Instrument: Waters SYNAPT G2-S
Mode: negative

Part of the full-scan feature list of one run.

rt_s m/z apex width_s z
848 322.886 4.0e5 8 -
848 319.889 4.0e5 8 -
848 189.932 3.8e5 8 -
848 145.940 3.0e5 8 -
848 470.815 2.4e5 6 -
848 485.791 2.2e5 6 -
848 231.932 2.1e5 23 -
848 324.880 1.9e5 8 -
848 187.942 1.8e5 23 -
848 486.788 1.7e5 8 -
848 472.811 1.7e5 6 -
848 562.721 1.3e5 8 -
848 459.097 1.2e5 10 -
848 305.862 8.9e4 14 -
848 559.727 8.4e4 6 -
848 101.951 7.8e4 8 -
848 173.926 7.3e4 10 -
848 454.835 7.0e4 8 -
848 129.936 6.9e4 12 -
848 307.194 6.3e4 19 -
848 416.789 6.0e4 12 -
848 461.093 5.6e4 12 -
848 268.872 5.5e4 12 -
848 487.129 4.1e4 12 -
848 232.932 4.0e4 23 -
848 341.108 3.8e4 14 -
848 330.831 3.6e4 10 -
848 143.951 2.9e4 17 -
850 190.928 3.4e5 21 1
850 335.862 3.3e5 8 -
850 320.886 3.0e5 12 -
850 304.912 2.6e5 8 -
850 336.860 1.9e5 23 -
850 235.925 1.6e5 8 -
850 468.816 1.4e5 8 -
850 465.303 1.2e5 12 1
850 146.962 1.1e5 10 -
850 395.245 1.0e5 12 -
850 297.152 9.9e4 23 -
850 130.966 9.1e4 10 -
850 505.992 9.0e4 14 -
850 294.870 8.4e4 10 -
850 456.101 8.0e4 10 -
850 466.811 7.5e4 8 -
850 321.209 7.0e4 21 -
850 367.227 6.1e4 15 -
850 420.798 6.1e4 8 -
850 475.805 5.2e4 12 -
850 188.940 5.0e4 28 -
850 412.793 5.0e4 8 -
850 623.071 4.6e4 14 -
850 335.225 4.5e4 15 -
850 524.273 4.2e4 14 -
850 500.279 4.1e4 17 -
850 157.931 4.1e4 24 -
850 364.787 4.1e4 12 -
850 608.914 3.9e4 42 -
850 574.984 3.8e4 13 -
850 293.086 3.7e4 14 -
850 473.114 3.5e4 8 -
850 391.249 3.5e4 14 -
850 804.587 3.3e4 12 -
850 869.551 3.1e4 10 -
852 309.172 4.0e5 19 1
852 776.527 3.2e5 10 1
852 281.122 2.3e5 26 1
852 337.197 2.0e5 23 1
852 838.589 1.7e5 19 1
852 778.562 1.3e5 14 -
852 812.577 1.3e5 14 1
852 774.539 1.1e5 16 1
852 183.012 1.1e5 24 -
852 457.099 1.0e5 19 1
852 362.874 1.0e5 18 1
852 747.559 1.0e5 14 -
852 748.541 1.0e5 12 -
852 303.861 9.4e4 15 -
852 687.544 8.6e4 10 1
852 316.868 8.0e4 15 -
852 885.545 7.9e4 17 1
852 752.558 7.5e4 14 1
852 571.290 5.3e4 10 -
852 862.586 5.1e4 16 1
852 349.865 4.4e4 12 -
852 557.310 4.3e4 8 -
852 843.534 4.1e4 10 -
852 447.808 4.0e4 17 -
852 880.597 3.8e4 8 -
852 436.796 3.8e4 10 -
852 802.574 3.6e4 8 -
852 203.936 3.6e4 26 -
852 362.785 3.5e4 10 -
852 789.581 3.3e4 10 -
852 550.987 3.3e4 23 -
852 562.986 3.1e4 12 -
852 724.528 3.1e4 14 -
852 572.994 2.9e4 19 -
852 635.046 2.4e4 12 -
854 836.576 2.7e5 17 1
854 381.231 2.4e5 17 1
